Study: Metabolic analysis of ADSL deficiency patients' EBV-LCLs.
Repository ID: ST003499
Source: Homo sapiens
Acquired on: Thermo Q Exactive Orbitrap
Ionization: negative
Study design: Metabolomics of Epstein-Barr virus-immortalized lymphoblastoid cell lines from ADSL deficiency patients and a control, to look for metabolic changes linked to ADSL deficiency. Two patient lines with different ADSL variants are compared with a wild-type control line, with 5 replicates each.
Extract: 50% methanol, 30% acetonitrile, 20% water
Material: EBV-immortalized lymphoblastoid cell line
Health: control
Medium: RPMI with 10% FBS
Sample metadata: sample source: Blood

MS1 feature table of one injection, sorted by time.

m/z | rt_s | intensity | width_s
208.098 | 559 | 6.7e4 | 6
84.009 | 560 | 8.8e5 | 5
170.090 | 560 | 6.3e4 | 21
131.054 | 561 | 3.8e5 | 5
298.972 | 561 | 1.9e5 | 18
345.098 | 561 | 1.2e5 | 23
244.119 | 561 | 8.7e4 | 26
114.936 | 561 | 8.1e4 | 23
231.087 | 561 | 5.9e4 | 105
88.040 | 562 | 2.8e5 | 13
208.985 | 564 | 2.5e5 | 28
269.965 | 564 | 2.2e5 | 28
79.958 | 564 | 1.4e5 | 5
335.936 | 564 | 1.3e5 | 11
229.972 | 564 | 1.1e5 | 26
139.976 | 564 | 7.6e4 | 43
94.984 | 564 | 6.3e4 | 16
76.970 | 565 | 3.0e5 | 5
168.050 | 565 | 2.0e5 | 171
317.040 | 565 | 8.3e4 | 9
277.048 | 566 | 4.0e5 | 10
130.045 | 566 | 1.2e5 | 6
383.012 | 566 | 8.5e4 | 7
125.900 | 567 | 4.4e5 | 11
124.122 | 567 | 2.7e5 | 136
76.970 | 569 | 3.4e5 | 9
306.013 | 569 | 7.0e4 | 9
259.083 | 569 | 6.0e4 | 9
179.056 | 570 | 4.0e5 | 24
261.109 | 570 | 1.8e5 | 10
417.189 | 570 | 9.5e4 | 16
94.993 | 570 | 7.2e4 | 15
227.129 | 570 | 5.9e4 | 10
204.019 | 570 | 5.9e4 | 13
304.017 | 571 | 8.3e5 | 14
170.043 | 571 | 6.3e5 | 14
73.030 | 571 | 4.9e5 | 14
214.033 | 571 | 2.4e5 | 14
113.025 | 571 | 2.2e5 | 87
167.058 | 571 | 2.2e5 | 194
341.980 | 571 | 1.3e5 | 10
158.046 | 571 | 1.2e5 | 19
254.026 | 571 | 1.2e5 | 14
276.008 | 571 | 1.0e5 | 13
215.029 | 571 | 9.9e4 | 11
257.997 | 571 | 7.0e4 | 9
153.092 | 571 | 7.0e4 | 186
283.091 | 572 | 6.0e5 | 10
349.162 | 572 | 1.0e5 | 18
192.026 | 572 | 1.0e5 | 10
305.016 | 572 | 9.4e4 | 10
199.061 | 572 | 9.2e4 | 179
226.039 | 572 | 8.8e4 | 14
194.059 | 572 | 7.8e4 | 18
269.140 | 572 | 6.0e4 | 53
351.142 | 572 | 5.9e4 | 9
87.009 | 574 | 3.5e5 | 218
219.164 | 574 | 1.1e5 | 38
149.061 | 574 | 7.5e4 | 57
221.150 | 575 | 9.4e4 | 45
262.145 | 575 | 8.1e4 | 49
271.119 | 575 | 5.9e4 | 40
170.997 | 576 | 9.0e5 | 49
149.046 | 576 | 1.1e5 | 26
205.072 | 576 | 7.3e4 | 52
283.103 | 576 | 6.7e4 | 9
275.054 | 577 | 7.0e4 | 19
343.064 | 577 | 6.4e4 | 20
334.126 | 577 | 6.0e4 | 13
208.935 | 579 | 1.7e5 | 42
110.025 | 579 | 1.5e5 | 151
146.966 | 579 | 1.5e5 | 30
162.077 | 579 | 1.4e5 | 15
262.006 | 579 | 1.2e5 | 13
199.007 | 579 | 1.0e5 | 59
159.030 | 579 | 6.6e4 | 69
207.087 | 579 | 6.5e4 | 44
130.062 | 580 | 8.9e5 | 11
154.947 | 580 | 6.0e5 | 40
73.030 | 580 | 4.5e5 | 6
125.900 | 580 | 4.0e5 | 16
192.037 | 580 | 1.2e5 | 13
210.932 | 580 | 7.3e4 | 33
231.099 | 580 | 7.0e4 | 13
283.079 | 580 | 6.3e4 | 34
76.970 | 581 | 4.0e5 | 8
174.955 | 581 | 3.2e5 | 38
164.035 | 581 | 2.7e5 | 151
188.939 | 581 | 1.8e5 | 37
302.073 | 581 | 1.1e5 | 19
137.036 | 581 | 1.0e5 | 54
114.936 | 581 | 9.4e4 | 10
112.052 | 581 | 8.2e4 | 43
220.083 | 581 | 7.9e4 | 32
152.044 | 582 | 2.5e5 | 14
288.120 | 582 | 2.4e5 | 15
328.028 | 582 | 1.2e5 | 18
239.040 | 582 | 9.2e4 | 15
258.009 | 582 | 9.2e4 | 14
219.088 | 582 | 6.3e4 | 48
192.989 | 584 | 1.5e5 | 19
227.093 | 584 | 1.0e5 | 120
176.044 | 585 | 1.9e5 | 23
226.049 | 585 | 9.2e4 | 16
174.962 | 585 | 8.3e4 | 34
94.993 | 585 | 7.8e4 | 18
140.986 | 585 | 6.8e4 | 45
125.024 | 585 | 6.3e4 | 50
219.141 | 585 | 6.1e4 | 49
116.929 | 586 | 8.2e5 | 37
256.096 | 586 | 2.8e5 | 13
197.022 | 586 | 2.2e5 | 15
195.906 | 586 | 1.6e5 | 39
117.929 | 586 | 1.0e5 | 18
219.186 | 586 | 1.0e5 | 24
143.916 | 586 | 8.1e4 | 39
155.059 | 586 | 5.9e4 | 21
140.072 | 587 | 2.4e5 | 92
572.081 | 587 | 1.7e5 | 11
241.012 | 587 | 1.3e5 | 16
181.072 | 587 | 1.1e5 | 25
302.101 | 587 | 9.3e4 | 16
230.020 | 587 | 7.5e4 | 10
340.078 | 587 | 6.8e4 | 11
313.932 | 589 | 9.5e4 | 34
222.915 | 589 | 8.3e4 | 20
96.960 | 590 | 1.1e5 | 23
140.978 | 590 | 9.3e4 | 48
348.097 | 590 | 6.4e4 | 16
285.064 | 591 | 8.1e4 | 13
281.978 | 593 | 6.3e5 | 13
173.957 | 593 | 4.6e5 | 40
249.109 | 593 | 1.1e5 | 19
334.897 | 593 | 8.7e4 | 26
359.956 | 593 | 8.7e4 | 14
155.947 | 593 | 8.0e4 | 34
283.974 | 593 | 6.0e4 | 14
232.925 | 594 | 5.6e5 | 38
76.970 | 594 | 4.7e5 | 45
125.900 | 594 | 3.6e5 | 25
239.014 | 594 | 1.3e5 | 9
94.993 | 594 | 9.8e4 | 15
94.984 | 594 | 8.1e4 | 23
134.973 | 594 | 7.2e4 | 19
148.005 | 595 | 2.1e5 | 11
253.970 | 595 | 1.5e5 | 13
156.943 | 595 | 1.4e5 | 42
191.995 | 595 | 8.7e4 | 10
94.984 | 595 | 8.5e4 | 29
234.922 | 595 | 8.1e4 | 24
231.987 | 595 | 7.2e4 | 13
359.934 | 595 | 7.2e4 | 11
310.902 | 595 | 6.8e4 | 33
110.008 | 595 | 6.2e4 | 14
162.960 | 596 | 4.0e5 | 39
228.932 | 596 | 3.1e5 | 32
80.917 | 596 | 2.9e5 | 49
142.917 | 596 | 1.6e5 | 43
254.882 | 596 | 1.4e5 | 29
319.941 | 596 | 1.0e5 | 13
114.936 | 596 | 6.2e4 | 11
252.884 | 598 | 1.4e5 | 30
206.950 | 598 | 8.9e4 | 39
193.035 | 599 | 3.2e5 | 24
233.924 | 599 | 1.0e5 | 33
312.011 | 599 | 6.5e4 | 30
83.036 | 600 | 8.8e4 | 49
378.973 | 600 | 8.3e4 | 5
131.046 | 601 | 3.5e5 | 4
313.001 | 601 | 1.5e5 | 7
276.064 | 601 | 1.4e5 | 7
103.015 | 601 | 7.3e4 | 32
221.067 | 601 | 5.8e4 | 45
273.008 | 603 | 3.2e5 | 8
196.054 | 603 | 1.6e5 | 15
114.936 | 603 | 1.0e5 | 19
397.070 | 603 | 8.3e4 | 5
251.026 | 603 | 6.6e4 | 24
302.073 | 603 | 6.2e4 | 10
230.039 | 604 | 2.3e5 | 13
357.077 | 604 | 1.8e5 | 8
322.114 | 604 | 1.3e5 | 8
397.005 | 604 | 7.7e4 | 6
207.830 | 604 | 7.2e4 | 42
334.106 | 604 | 6.6e4 | 6
325.126 | 604 | 6.3e4 | 6
207.036 | 605 | 5.4e5 | 26
335.095 | 605 | 4.2e5 | 20
503.147 | 605 | 2.1e5 | 9
366.152 | 605 | 1.0e5 | 9
84.991 | 605 | 6.5e4 | 10
168.043 | 606 | 7.1e5 | 15
385.147 | 606 | 6.1e5 | 15
808.120 | 606 | 1.5e5 | 10
155.108 | 606 | 9.8e4 | 63
145.072 | 608 | 4.3e5 | 9
403.556 | 608 | 3.5e5 | 11
145.051 | 608 | 2.8e5 | 9
133.014 | 608 | 1.3e5 | 6
219.186 | 608 | 1.1e5 | 23
321.024 | 608 | 1.0e5 | 10
249.171 | 608 | 1.0e5 | 67
133.087 | 608 | 9.9e4 | 199
383.194 | 608 | 6.6e4 | 15
145.076 | 609 | 3.3e5 | 10
817.268 | 609 | 1.5e5 | 13
211.134 | 609 | 1.4e5 | 179
74.991 | 609 | 1.1e5 | 229
145.093 | 609 | 1.0e5 | 16
196.867 | 609 | 8.8e4 | 45
223.052 | 609 | 7.8e4 | 9
84.045 | 609 | 7.2e4 | 11
300.132 | 609 | 7.2e4 | 6
97.030 | 609 | 6.8e4 | 70
125.036 | 610 | 6.7e5 | 14
649.216 | 610 | 5.4e5 | 13
239.077 | 610 | 2.1e5 | 14
149.097 | 610 | 1.4e5 | 198
643.199 | 610 | 8.4e4 | 9
433.072 | 610 | 8.2e4 | 11
244.987 | 610 | 8.2e4 | 11
692.253 | 610 | 8.1e4 | 8
201.019 | 611 | 3.3e5 | 16
107.025 | 611 | 2.9e5 | 13
135.045 | 611 | 2.8e5 | 209
109.041 | 611 | 2.4e5 | 14
320.027 | 611 | 1.5e5 | 26
131.041 | 611 | 1.2e5 | 7
229.044 | 613 | 7.3e5 | 16
129.092 | 613 | 6.7e5 | 108
356.150 | 613 | 4.1e5 | 14
203.834 | 613 | 1.5e5 | 13
74.025 | 613 | 1.4e5 | 15
243.039 | 613 | 1.4e5 | 11
524.201 | 613 | 1.3e5 | 11
475.147 | 613 | 1.2e5 | 10
329.078 | 613 | 1.0e5 | 10
213.049 | 613 | 9.3e4 | 10
82.030 | 614 | 1.5e5 | 33
131.061 | 614 | 1.3e5 | 5
329.087 | 614 | 9.8e4 | 13
145.070 | 615 | 5.9e5 | 13
101.072 | 615 | 5.2e5 | 15
125.900 | 615 | 4.1e5 | 21
168.047 | 615 | 2.7e5 | 15
129.039 | 615 | 2.2e5 | 16
131.050 | 615 | 2.2e5 | 14
265.021 | 615 | 2.1e5 | 15
145.109 | 615 | 1.8e5 | 14
107.050 | 615 | 1.6e5 | 199
183.018 | 615 | 1.3e5 | 14
122.033 | 615 | 1.3e5 | 9
803.252 | 615 | 1.2e5 | 8
131.053 | 615 | 1.1e5 | 11
94.030 | 615 | 1.0e5 | 6
171.848 | 615 | 1.0e5 | 15
315.118 | 615 | 9.8e4 | 13
127.046 | 615 | 9.2e4 | 8
221.801 | 615 | 6.8e4 | 16
145.045 | 616 | 6.3e5 | 13
145.080 | 616 | 5.6e5 | 7
467.149 | 616 | 4.9e5 | 11
635.200 | 616 | 3.2e5 | 11
205.832 | 616 | 1.6e5 | 10
196.098 | 616 | 9.8e4 | 20
263.100 | 618 | 1.5e5 | 9
621.185 | 618 | 1.1e5 | 8
172.142 | 618 | 9.2e4 | 19
171.031 | 618 | 8.4e4 | 16
169.066 | 618 | 8.2e4 | 82
269.212 | 618 | 7.5e4 | 19
153.028 | 619 | 9.2e5 | 13
98.025 | 619 | 7.1e5 | 50
111.020 | 619 | 5.2e5 | 18
95.025 | 619 | 3.3e5 | 18
132.043 | 619 | 2.5e5 | 13
453.133 | 619 | 1.6e5 | 9
187.004 | 619 | 8.0e4 | 11
96.009 | 620 | 4.6e5 | 34
321.080 | 620 | 1.9e5 | 11
371.131 | 620 | 1.1e5 | 14
342.134 | 620 | 8.6e4 | 8
94.993 | 620 | 7.6e4 | 13
190.016 | 620 | 6.8e4 | 13
197.082 | 620 | 6.4e4 | 24
285.082 | 622 | 6.1e5 | 10
215.029 | 622 | 1.3e5 | 15
213.186 | 622 | 9.3e4 | 20
489.131 | 622 | 9.1e4 | 5
305.012 | 623 | 6.0e5 | 15
193.021 | 623 | 2.1e5 | 10
99.926 | 623 | 1.9e5 | 13
143.916 | 623 | 1.9e5 | 5
249.055 | 623 | 1.2e5 | 15
357.077 | 623 | 1.2e5 | 8
94.977 | 623 | 7.1e4 | 5
214.049 | 623 | 6.6e4 | 11
177.023 | 624 | 2.8e5 | 11
343.063 | 624 | 1.5e5 | 13
258.993 | 624 | 1.4e5 | 8
99.020 | 624 | 6.5e4 | 11
104.035 | 625 | 2.2e5 | 4
273.008 | 625 | 1.9e5 | 10
313.001 | 625 | 1.2e5 | 8
206.047 | 625 | 9.8e4 | 15
105.002 | 625 | 8.8e4 | 13
397.005 | 625 | 7.0e4 | 10
162.960 | 627 | 2.9e5 | 13
216.024 | 627 | 1.5e5 | 13
141.092 | 627 | 1.3e5 | 100
254.882 | 627 | 1.2e5 | 10
124.040 | 627 | 1.1e5 | 33
94.993 | 627 | 8.9e4 | 16
140.978 | 627 | 7.6e4 | 15
140.035 | 627 | 6.7e4 | 20
378.973 | 627 | 6.1e4 | 6
169.850 | 628 | 2.7e5 | 91
156.943 | 628 | 1.3e5 | 14
142.917 | 628 | 1.0e5 | 13
334.897 | 628 | 6.5e4 | 5
125.061 | 628 | 6.1e4 | 25
186.077 | 628 | 6.0e4 | 19
228.932 | 629 | 2.4e5 | 10
184.968 | 629 | 2.0e5 | 15
194.869 | 629 | 1.2e5 | 29
146.966 | 629 | 1.0e5 | 9
83.036 | 629 | 9.3e4 | 16
94.984 | 629 | 9.3e4 | 19
119.035 | 629 | 9.3e4 | 19
313.931 | 629 | 7.9e4 | 9
206.950 | 629 | 7.5e4 | 6
94.990 | 629 | 6.7e4 | 15
154.947 | 630 | 8.7e5 | 10
239.140 | 630 | 8.7e5 | 276
95.980 | 630 | 7.7e5 | 26
232.925 | 630 | 6.9e5 | 10
173.957 | 630 | 5.6e5 | 10
76.970 | 630 | 5.5e5 | 38
96.978 | 630 | 5.4e5 | 23
105.936 | 630 | 5.4e5 | 162
664.119 | 630 | 5.1e5 | 11
174.955 | 630 | 4.0e5 | 10
118.051 | 630 | 3.7e5 | 15
235.954 | 630 | 2.3e5 | 10
80.917 | 630 | 2.3e5 | 15
78.919 | 630 | 2.2e5 | 16
96.985 | 630 | 1.4e5 | 19
193.035 | 630 | 1.3e5 | 10
188.939 | 630 | 1.3e5 | 11
122.968 | 630 | 1.2e5 | 15
233.924 | 630 | 1.2e5 | 8
185.046 | 630 | 1.1e5 | 16
140.919 | 630 | 1.1e5 | 11
368.038 | 630 | 9.5e4 | 8
137.036 | 630 | 9.1e4 | 18
155.947 | 630 | 8.9e4 | 8
166.023 | 630 | 8.5e4 | 21
234.922 | 630 | 8.2e4 | 10
245.103 | 630 | 8.1e4 | 10
140.986 | 630 | 8.0e4 | 13
181.072 | 630 | 7.8e4 | 10
248.989 | 630 | 7.1e4 | 8
207.830 | 630 | 7.0e4 | 10
257.103 | 630 | 6.3e4 | 13
190.072 | 630 | 6.0e4 | 11
247.990 | 632 | 9.0e5 | 8
159.066 | 632 | 2.3e5 | 126
372.023 | 632 | 1.3e5 | 6
231.088 | 632 | 1.1e5 | 13
227.093 | 632 | 9.9e4 | 14
159.030 | 632 | 8.9e4 | 15
149.061 | 632 | 8.9e4 | 16
245.067 | 632 | 8.0e4 | 6
141.056 | 632 | 7.7e4 | 19
103.015 | 632 | 7.7e4 | 15
134.961 | 632 | 6.8e4 | 19
144.028 | 632 | 6.2e4 | 9
279.233 | 632 | 5.8e4 | 16
132.030 | 633 | 8.1e5 | 11
170.013 | 633 | 4.5e5 | 11
100.041 | 633 | 3.5e5 | 229
145.051 | 633 | 3.0e5 | 29
208.935 | 633 | 2.3e5 | 9
293.176 | 633 | 2.2e5 | 18
238.109 | 633 | 2.0e5 | 20
135.030 | 633 | 1.9e5 | 21
163.061 | 633 | 1.8e5 | 29
243.087 | 633 | 1.3e5 | 10
321.131 | 633 | 1.3e5 | 6
210.932 | 633 | 1.3e5 | 9
166.957 | 633 | 1.2e5 | 16
201.041 | 633 | 1.1e5 | 14
120.046 | 633 | 1.1e5 | 4
221.067 | 633 | 1.1e5 | 13
260.129 | 633 | 1.0e5 | 9
259.082 | 633 | 1.0e5 | 15
205.160 | 633 | 9.6e4 | 16
411.090 | 633 | 8.7e4 | 10
386.183 | 633 | 8.4e4 | 9
202.072 | 633 | 7.9e4 | 16
